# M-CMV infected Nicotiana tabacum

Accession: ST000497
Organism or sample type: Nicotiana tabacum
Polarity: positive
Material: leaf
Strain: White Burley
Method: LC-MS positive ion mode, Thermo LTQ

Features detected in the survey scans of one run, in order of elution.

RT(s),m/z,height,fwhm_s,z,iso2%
357,790.7,1.3e4,4,-,-
357,959.8,1.3e4,5,-,-
357,963.5,1.2e4,7,-,-
357,978.8,1.2e4,3,-,-
357,645.7,1.2e4,6,-,-
357,312.1,1.2e4,4,-,-
358,904.8,5.5e4,3,-,-
358,796.0,3.5e4,2,-,-
358,967.9,2.4e4,5,1,-
358,810.7,2.1e4,9,-,-
358,815.9,1.8e4,3,-,-
358,783.5,1.7e4,2,-,-
358,997.7,1.7e4,6,-,-
358,856.1,1.6e4,10,-,-
358,982.6,1.2e4,4,-,-
358,846.0,1.2e4,4,-,-
358,579.5,1.1e4,4,1,-
358,306.4,2.0e4,2,1,-
358,369.5,1.7e4,6,-,-
358,920.8,1.2e4,8,-,-
359,682.7,3.9e4,5,1,-
359,743.6,1.3e4,5,-,-
359,984.7,1.2e4,3,-,-
359,860.8,1.7e4,4,-,-
359,981.3,1.6e4,2,-,-
360,933.9,4.3e4,5,-,-
360,666.8,1.6e4,8,-,-
360,793.2,1.5e4,3,-,-
360,407.6,5.5e4,2,1,-
360,310.4,1.9e4,2,-,-
360,548.6,1.3e4,6,-,-
360,985.6,1.2e4,3,-,-
360,607.8,1.5e4,6,-,-
360,707.9,1.2e4,16,-,-
361,843.3,2.1e4,4,1,-
361,371.4,2.0e4,3,-,-
361,903.2,2.8e4,13,-,-
361,294.9,1.9e4,7,-,-
361,737.0,1.4e4,2,-,-
362,359.3,6.7e4,2,1,-
362,295.8,3.0e4,7,-,-
362,234.2,2.4e4,5,-,-
362,932.7,2.3e4,7,-,-
362,387.4,1.8e4,5,-,-
362,703.3,1.5e4,5,-,-
362,752.5,1.3e4,3,-,-
362,658.3,3.5e4,3,-,-
362,659.3,2.7e4,3,1,-
362,970.0,2.4e4,3,1,-
362,449.2,2.2e4,2,-,-
362,820.7,2.1e4,9,-,-
362,892.7,1.6e4,15,-,-
362,221.2,1.3e4,6,-,-
363,862.8,2.5e4,10,-,-
363,934.8,2.2e4,3,-,-
363,823.8,1.6e4,5,-,-
363,842.9,1.5e4,3,-,-
363,768.6,1.3e4,10,-,-
363,668.2,4.5e4,4,-,-
363,778.9,2.7e4,6,-,-
363,844.5,1.5e4,4,-,-
363,956.0,1.3e4,3,-,-
363,668.8,2.5e4,4,-,-
363,648.5,1.5e4,6,-,-
363,346.1,1.3e4,2,-,-
363,897.9,1.2e4,2,-,-
363,837.9,1.1e4,6,-,-
364,223.3,1.5e4,5,-,-
364,617.8,1.4e4,3,-,-
364,286.5,1.3e4,3,-,-
364,323.0,1.2e4,4,-,-
364,399.6,1.2e4,8,-,-
364,667.8,2.9e4,4,-,-
364,817.8,2.8e4,3,1,-
364,462.3,2.5e4,2,1,-
364,901.6,2.4e4,6,-,-
364,847.6,2.3e4,5,-,-
364,954.7,2.1e4,2,-,-
364,197.0,2.0e4,3,-,-
364,216.3,1.8e4,3,-,-
364,865.7,1.7e4,3,-,-
364,720.9,1.7e4,3,-,-
364,650.6,1.6e4,5,-,-
364,838.7,1.6e4,3,1,-
364,837.6,1.6e4,11,-,-
364,884.1,1.6e4,6,-,-
364,921.3,1.5e4,3,-,-
364,857.8,1.5e4,5,-,-
364,750.1,1.4e4,2,-,-
364,535.9,1.3e4,2,-,-
364,950.5,1.2e4,6,-,-
364,337.5,1.2e4,3,-,-
364,649.3,1.2e4,2,-,-
364,231.2,1.1e4,7,-,-
364,290.3,1.1e4,5,-,-
365,702.5,5.8e4,6,1,-
365,849.8,5.7e4,3,-,-
365,850.7,5.6e4,4,-,-
365,848.7,5.1e4,6,-,-
365,909.0,5.0e4,2,-,-
365,634.4,3.8e4,3,-,-
365,705.8,3.7e4,15,1,-
365,852.8,3.5e4,3,-,-
365,593.6,3.4e4,2,-,-
365,585.8,3.4e4,2,-,-
365,848.1,3.0e4,2,-,-
365,902.8,2.9e4,5,-,-
365,930.9,2.6e4,3,1,-
365,640.5,2.4e4,4,-,-
365,208.2,2.3e4,4,-,-
365,983.1,2.3e4,2,1,-
365,975.6,2.2e4,3,-,-
365,781.7,2.1e4,2,-,-
365,917.8,2.0e4,6,-,-
365,206.1,2.0e4,3,-,-
365,699.1,1.9e4,7,-,-
365,926.7,1.9e4,5,-,-
365,925.8,1.9e4,6,-,-
365,619.9,1.8e4,6,-,-
365,866.8,1.6e4,3,-,-
365,721.8,1.6e4,6,-,-
365,673.8,1.6e4,3,-,-
365,988.6,1.5e4,3,-,-
365,785.7,1.5e4,3,-,-
365,969.8,1.5e4,6,-,-
365,994.7,1.4e4,3,-,-
365,792.9,1.4e4,4,-,-
365,432.4,1.4e4,3,-,-
365,213.1,1.3e4,6,-,-
365,684.4,1.3e4,3,-,-
365,353.4,1.3e4,4,-,-
365,488.2,1.2e4,4,-,-
365,195.9,1.2e4,3,-,-
365,211.3,1.2e4,2,-,-
365,242.2,1.2e4,3,-,-
365,194.8,1.1e4,3,-,-
365,956.8,1.1e4,3,1,-
365,235.1,1.1e4,4,-,-
365,835.9,2.8e4,4,-,-
365,846.6,2.5e4,4,-,-
365,900.6,2.4e4,4,-,-
365,834.7,2.2e4,12,-,-
365,794.9,2.2e4,2,-,-
365,669.5,2.0e4,6,-,-
365,629.6,1.9e4,10,-,-
365,997.3,1.8e4,6,-,-
365,992.5,1.6e4,3,1,-
365,864.1,1.5e4,3,-,-
365,645.8,1.5e4,3,-,-
365,915.1,1.5e4,6,-,-
365,856.1,1.5e4,2,-,-
365,946.2,1.4e4,5,-,-
365,896.6,1.4e4,3,-,-
365,977.6,1.4e4,13,-,-
365,654.5,1.3e4,3,-,-
365,953.7,1.3e4,7,-,-
365,919.6,1.2e4,15,-,-
366,881.7,3.6e4,3,-,-
366,591.8,2.9e4,3,-,-
366,868.5,2.6e4,6,-,-
366,793.8,1.9e4,11,-,-
366,592.9,1.9e4,3,-,-
366,953.0,1.9e4,5,-,-
366,930.0,1.8e4,4,-,-
366,184.4,1.6e4,3,-,-
366,716.1,1.5e4,7,-,-
366,951.8,1.4e4,5,-,-
366,856.6,1.3e4,4,-,-
366,997.0,1.3e4,4,1,-
366,883.3,2.7e4,4,-,-
366,691.3,1.6e4,4,-,-
366,971.6,1.3e4,4,-,-
366,686.6,1.2e4,4,-,-
366,674.9,1.2e4,4,-,-
366,843.4,2.0e4,3,-,-
366,917.0,2.0e4,3,-,-
366,819.7,1.9e4,6,-,-
366,479.6,1.8e4,2,-,-
366,952.5,1.6e4,4,-,-
366,696.6,1.5e4,2,-,-
366,440.4,1.5e4,4,-,-
366,717.1,1.3e4,3,-,-
367,689.9,4.4e4,3,1,-
367,620.8,3.8e4,2,-,-
367,694.9,2.4e4,3,-,-
367,426.3,1.9e4,2,-,-
367,623.8,1.6e4,5,-,-
367,468.1,1.5e4,2,-,-
367,759.4,1.3e4,5,-,-
367,870.2,1.2e4,3,-,-
367,879.5,6.7e4,4,-,-
367,408.1,5.9e4,3,-,-
367,454.1,5.6e4,3,-,-
367,863.6,3.4e4,8,-,-
367,439.8,2.7e4,2,-,-
367,433.5,2.0e4,2,-,-
367,897.8,2.0e4,5,-,-
367,786.0,2.0e4,5,-,-
367,483.6,1.4e4,3,-,-
368,689.2,3.9e4,3,-,-
368,800.0,3.5e4,3,-,-
368,557.0,3.4e4,2,1,-
368,772.9,2.4e4,3,-,-
368,771.0,2.1e4,3,-,-
368,854.9,1.9e4,10,-,-
368,688.1,1.5e4,3,-,-
368,573.6,1.4e4,7,-,-
368,927.4,2.7e4,3,-,-
368,884.8,2.5e4,7,-,-
368,979.5,2.1e4,4,-,-
368,844.5,2.0e4,3,-,-
368,933.5,1.9e4,6,-,-
368,696.2,1.6e4,3,-,-
368,956.0,1.5e4,3,-,-
368,657.5,1.4e4,3,-,-
368,584.7,1.3e4,2,-,-
368,914.9,1.3e4,5,1,-
369,160.3,3.6e4,2,-,-
369,295.5,3.0e4,6,-,-
369,889.2,2.4e4,2,-,-
369,869.6,1.7e4,5,-,-
369,918.7,1.5e4,12,1,-
369,957.8,1.4e4,3,-,-
369,783.7,1.4e4,5,1,-
369,921.8,1.4e4,4,1,-
369,230.4,1.3e4,2,-,-
369,297.1,1.2e4,10,-,-
369,978.8,1.1e4,3,-,-
369,960.1,6.3e4,6,-,-
369,780.5,2.1e4,9,-,-
369,294.9,1.7e4,2,-,-
369,970.9,1.7e4,5,-,-
369,772.7,1.6e4,5,-,-
369,828.5,1.3e4,2,-,-
369,838.0,1.2e4,3,-,-
369,951.6,1.2e4,2,-,-
369,941.8,1.2e4,5,-,-
369,907.9,5.5e4,6,1,-
369,850.7,5.2e4,10,-,-
369,591.7,5.0e4,3,-,-
369,192.9,3.3e4,10,-,-
369,585.8,3.0e4,3,-,-
369,900.7,2.8e4,10,-,-
369,811.6,2.4e4,3,-,-
369,864.8,2.0e4,4,1,-
369,290.3,2.0e4,2,-,-
369,392.3,1.9e4,3,-,-
369,388.2,1.9e4,5,-,-
369,768.0,1.8e4,4,-,-
369,686.4,1.7e4,4,-,-
369,793.3,1.7e4,3,-,-
369,568.6,1.7e4,2,-,-
369,744.5,1.6e4,3,-,-
369,300.3,1.5e4,6,-,-
369,536.2,1.5e4,6,-,-
369,172.4,1.4e4,5,-,-
369,760.7,1.4e4,5,-,-
369,830.8,1.4e4,8,1,-
369,601.4,1.3e4,2,-,-
369,718.0,1.3e4,3,-,-
369,759.5,1.1e4,2,-,-
369,624.5,1.1e4,7,-,-
369,821.6,1.1e4,3,-,-
370,786.5,2.9e4,9,-,-
370,883.9,1.9e4,3,-,-
370,332.3,1.8e4,2,-,-
370,271.4,1.8e4,4,-,-
370,821.9,1.6e4,6,-,-
370,569.6,1.3e4,3,-,-
370,286.1,1.3e4,3,-,-
370,716.5,1.2e4,5,-,-
370,982.1,5.8e4,5,1,-
370,980.2,5.3e4,6,1,-
370,192.3,4.3e4,4,-,-
370,875.8,4.1e4,9,-,-
370,628.4,3.7e4,4,-,-
370,791.9,3.2e4,7,-,-
370,902.6,3.1e4,10,-,-
370,640.6,2.7e4,8,-,-
370,705.8,2.6e4,8,-,-
370,684.5,2.6e4,4,-,-
370,873.9,2.5e4,4,-,-
370,104.1,2.4e4,3,-,-
370,624.8,2.4e4,3,1,-
370,911.9,2.3e4,3,-,-
370,896.6,2.0e4,6,-,-
370,984.1,2.0e4,4,1,-
370,937.9,1.9e4,11,-,-
370,794.7,1.8e4,4,-,-
370,922.6,1.8e4,11,-,-
370,781.5,1.7e4,7,-,-
370,664.5,1.7e4,7,-,-
370,898.6,1.7e4,7,-,-
370,785.6,1.6e4,10,-,-
370,294.4,1.4e4,5,-,-
370,444.4,1.4e4,6,-,-
370,310.2,1.2e4,12,-,-
370,750.6,1.1e4,7,-,-
370,244.1,1.1e4,3,-,-
371,851.8,4.5e4,10,-,-
371,846.7,2.5e4,9,-,-
371,669.2,2.2e4,3,-,-
371,823.5,2.0e4,4,-,-
371,824.6,2.0e4,10,-,-
371,936.6,1.6e4,3,-,-
371,683.5,1.5e4,9,-,-
371,768.9,1.5e4,4,-,-
371,617.3,1.4e4,3,-,-
371,302.3,1.2e4,16,-,-
371,742.0,1.2e4,6,-,-
371,854.0,3.4e4,15,-,-
371,206.1,2.1e4,38,-,-
371,917.6,1.7e4,11,-,-
371,764.0,1.6e4,5,-,-
371,867.8,1.6e4,13,-,-
371,916.6,1.5e4,5,-,-
371,953.1,1.5e4,3,-,-
371,899.0,1.4e4,6,-,-
371,919.7,1.3e4,4,-,-
371,240.0,1.3e4,10,-,-
371,191.2,1.2e4,13,-,-
372,792.7,2.6e4,7,-,-
372,224.1,2.2e4,8,-,-
372,787.6,2.0e4,9,-,-
372,767.3,1.8e4,3,-,-
372,998.7,1.7e4,14,-,-
372,865.9,1.3e4,8,-,-
372,874.8,3.8e4,9,-,-
372,812.6,2.6e4,4,-,-
373,924.8,1.8e4,4,-,-
373,911.7,1.8e4,8,1,-
373,688.5,1.3e4,6,-,-
373,870.6,1.2e4,10,-,-
373,798.4,5.1e4,7,1,-
373,409.3,3.8e4,2,1,29
373,668.4,2.9e4,9,-,-
373,899.8,1.7e4,9,-,-
373,768.4,1.6e4,2,-,-
373,893.0,1.2e4,4,-,-
373,833.5,1.2e4,5,-,-
373,901.8,3.8e4,10,-,-
373,878.7,3.6e4,12,-,-
373,847.9,2.3e4,5,-,-
373,837.6,1.5e4,6,-,-
373,838.6,1.5e4,3,-,-
373,781.8,1.2e4,8,-,-
373,462.2,1.1e4,6,-,-
374,852.6,4.0e4,4,-,-
374,654.5,1.7e4,6,-,-
374,943.6,1.7e4,11,-,-
374,923.9,1.5e4,6,-,-
374,861.8,1.5e4,10,-,-
374,894.3,1.4e4,5,-,-
374,338.2,1.2e4,13,-,-
374,749.8,1.2e4,5,-,-
374,827.3,1.1e4,7,-,-
374,903.5,5.1e4,4,-,-
374,862.9,3.0e4,11,-,-
374,868.2,1.8e4,4,-,-
374,955.8,1.6e4,7,-,-
374,643.5,1.5e4,6,1,-
374,726.5,1.5e4,4,-,-
374,841.5,1.3e4,6,1,-
374,847.5,1.2e4,6,-,-
375,880.5,6.3e4,4,-,-
375,905.5,5.2e4,5,-,-
375,887.8,4.9e4,8,-,-
375,788.7,3.9e4,6,-,-
375,902.9,3.0e4,5,-,-
375,854.6,2.8e4,3,-,-
375,770.6,2.2e4,9,-,-
375,667.7,1.7e4,4,-,-
375,655.5,1.7e4,3,-,-
375,822.6,1.6e4,6,-,-
375,935.8,1.3e4,5,1,-
375,704.5,1.2e4,3,-,-
375,369.5,1.2e4,4,-,-
375,663.7,1.1e4,3,-,-
375,764.4,3.7e4,2,-,-
375,765.6,3.0e4,3,-,-
375,637.6,2.2e4,11,-,-
375,889.9,2.0e4,10,-,-
375,836.6,2.0e4,9,-,-
375,948.0,1.9e4,2,-,-
375,845.5,1.8e4,6,-,-
375,770.9,1.8e4,3,-,-
375,893.4,1.8e4,8,-,-
375,925.5,1.6e4,5,-,-
375,950.5,1.6e4,3,1,-
375,811.5,1.3e4,2,-,-
375,839.6,1.3e4,5,-,-
375,992.9,1.2e4,4,-,-
375,975.1,1.2e4,3,-,-
375,840.5,1.2e4,4,-,-
375,682.7,1.2e4,4,-,-
376,909.6,3.0e4,6,-,-
376,641.6,2.5e4,3,-,-
376,790.8,2.3e4,6,-,-
376,769.8,2.1e4,3,-,-
376,714.5,1.9e4,5,1,-
